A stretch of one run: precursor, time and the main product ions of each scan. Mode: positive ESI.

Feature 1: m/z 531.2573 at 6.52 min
131.022 (16), 131.071 (23), 132.077 (16), 142.939 (67), 175.091 (18), 177.108 (19), 209.122 (16), 221.224 (16), 245.153 (23), 247.926 (16), 257.135 (17), 273.172 (16), 281.146 (18), 289.184 (17), 317.237 (18), 318.914 (18), 320.218 (18), 363.246 (24), 364.247 (17), 411.312 (33), 427.300 (26), 428.307 (21), 451.296 (19), 460.300 (18), 487.237 (17), 492.341 (17), 529.353 (18), 531.257 (999)

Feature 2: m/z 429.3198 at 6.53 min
93.069 (30), 102.069 (31), 123.118 (29), 124.079 (42), 125.133 (29), 133.087 (30), 155.096 (33), 193.120 (31), 197.142 (33), 199.126 (33), 221.143 (63), 229.037 (31), 232.132 (34), 241.831 (29), 243.174 (33), 257.225 (30), 298.677 (29), 305.196 (29), 311.292 (72), 324.324 (51), 325.326 (49), 329.698 (29), 351.141 (39), 410.361 (31), 411.355 (46), 424.313 (35), 427.148 (60), 429.319 (999)

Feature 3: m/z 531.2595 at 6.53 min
95.091 (38), 127.996 (33), 133.084 (52), 142.939 (111), 166.091 (34), 188.110 (34), 195.123 (30), 207.171 (34), 211.038 (37), 227.121 (37), 232.138 (35), 243.158 (34), 274.176 (34), 277.236 (34), 283.168 (33), 309.141 (34), 315.303 (33), 357.176 (38), 391.307 (34), 408.280 (41), 428.756 (31), 453.314 (34), 511.409 (47), 512.403 (31), 528.354 (37), 529.236 (43), 529.365 (78), 531.258 (999)

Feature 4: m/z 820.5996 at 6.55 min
107.049 (40), 117.096 (40), 133.087 (86), 175.095 (48), 177.110 (39), 188.095 (40), 282.281 (42), 309.994 (44), 345.312 (46), 346.211 (37), 353.228 (39), 371.223 (46), 383.824 (39), 390.250 (40), 392.260 (37), 400.203 (42), 433.351 (37), 442.287 (37), 532.246 (40), 648.932 (42), 649.947 (42), 694.436 (44), 707.390 (39), 780.420 (49), 803.585 (92), 805.598 (42), 818.591 (95), 820.596 (999)

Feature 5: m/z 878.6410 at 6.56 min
119.083 (61), 123.120 (77), 222.142 (70), 231.118 (70), 239.124 (70), 251.072 (64), 277.094 (80), 277.209 (61), 283.150 (67), 337.104 (64), 365.138 (70), 371.230 (70), 449.225 (80), 454.186 (70), 474.329 (67), 508.168 (61), 536.433 (61), 580.444 (61), 664.641 (70), 767.438 (64), 782.276 (64), 811.851 (61), 814.465 (61), 848.837 (70), 861.611 (99), 875.556 (64), 876.442 (64), 878.637 (999)

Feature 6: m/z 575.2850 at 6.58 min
105.032 (41), 117.091 (41), 133.082 (79), 142.936 (49), 163.077 (102), 175.097 (41), 195.059 (41), 214.227 (45), 221.076 (41), 243.125 (43), 261.109 (83), 263.145 (41), 309.187 (61), 319.227 (43), 323.235 (47), 337.103 (95), 376.717 (45), 389.147 (51), 393.355 (43), 411.314 (45), 455.333 (63), 471.331 (71), 511.980 (47), 549.824 (43), 570.462 (45), 572.458 (91), 573.398 (45), 575.282 (999)

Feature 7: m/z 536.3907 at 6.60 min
103.041 (36), 133.087 (117), 134.094 (37), 175.091 (33), 177.114 (73), 259.119 (34), 279.172 (33), 337.110 (50), 351.215 (38), 365.139 (57), 393.245 (58), 415.265 (34), 428.266 (41), 436.769 (53), 437.275 (44), 439.251 (33), 439.749 (53), 440.273 (33), 504.740 (34), 515.558 (36), 516.276 (36), 516.841 (34), 527.874 (322), 528.372 (166), 530.350 (63), 530.856 (53), 533.399 (67), 536.390 (999)

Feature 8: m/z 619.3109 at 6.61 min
142.939 (17), 149.010 (17), 177.107 (16), 193.043 (30), 195.059 (20), 221.079 (20), 239.084 (29), 243.120 (25), 287.147 (17), 319.222 (29), 323.275 (16), 337.108 (21), 411.315 (22), 416.255 (31), 455.331 (24), 495.328 (19), 499.359 (135), 499.558 (17), 500.363 (60), 515.352 (103), 539.356 (16), 598.467 (35), 599.451 (41), 615.489 (29), 616.491 (48), 617.424 (17), 617.498 (21), 619.310 (999)

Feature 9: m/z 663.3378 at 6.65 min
178.119 (23), 187.106 (22), 195.063 (26), 221.142 (24), 239.084 (96), 240.118 (22), 265.103 (39), 266.105 (22), 283.111 (31), 287.148 (43), 294.221 (23), 337.101 (24), 338.855 (23), 363.250 (34), 365.129 (42), 455.329 (24), 499.366 (27), 543.389 (343), 544.389 (56), 561.400 (36), 562.398 (52), 563.405 (48), 583.440 (24), 585.434 (23), 659.514 (68), 660.516 (60), 661.511 (40), 663.335 (999)

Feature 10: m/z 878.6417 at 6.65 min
117.091 (14), 133.083 (43), 134.084 (18), 161.107 (17), 177.112 (35), 183.210 (14), 221.135 (15), 222.014 (16), 275.824 (14), 293.187 (17), 337.100 (13), 359.299 (16), 365.126 (14), 402.226 (16), 417.688 (18), 444.300 (14), 575.950 (15), 591.407 (18), 605.234 (13), 623.775 (14), 673.027 (16), 729.543 (14), 747.835 (14), 813.472 (14), 861.612 (73), 862.611 (40), 863.624 (21), 878.639 (999)

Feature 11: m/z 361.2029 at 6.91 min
95.084 (44), 105.034 (431), 145.989 (44), 163.075 (999), 164.079 (116), 165.076 (58), 193.192 (56), 196.141 (54), 268.301 (44), 281.243 (238), 330.243 (47), 335.871 (47), 343.221 (58), 354.693 (63), 359.224 (47)

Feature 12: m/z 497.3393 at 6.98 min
95.084 (72), 121.043 (117), 161.069 (58), 163.071 (61), 163.094 (61), 164.147 (64), 177.089 (64), 202.044 (61), 222.151 (66), 229.214 (191), 232.168 (58), 243.146 (58), 267.164 (85), 275.215 (82), 281.249 (61), 285.174 (250), 297.158 (61), 303.182 (313), 304.349 (58), 364.287 (74), 392.319 (58), 437.258 (58), 473.290 (66), 479.320 (120), 494.329 (101), 494.412 (58), 495.357 (122), 497.337 (999)

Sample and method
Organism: Homo sapiens
MS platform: maXis
Material: skin swab
Title: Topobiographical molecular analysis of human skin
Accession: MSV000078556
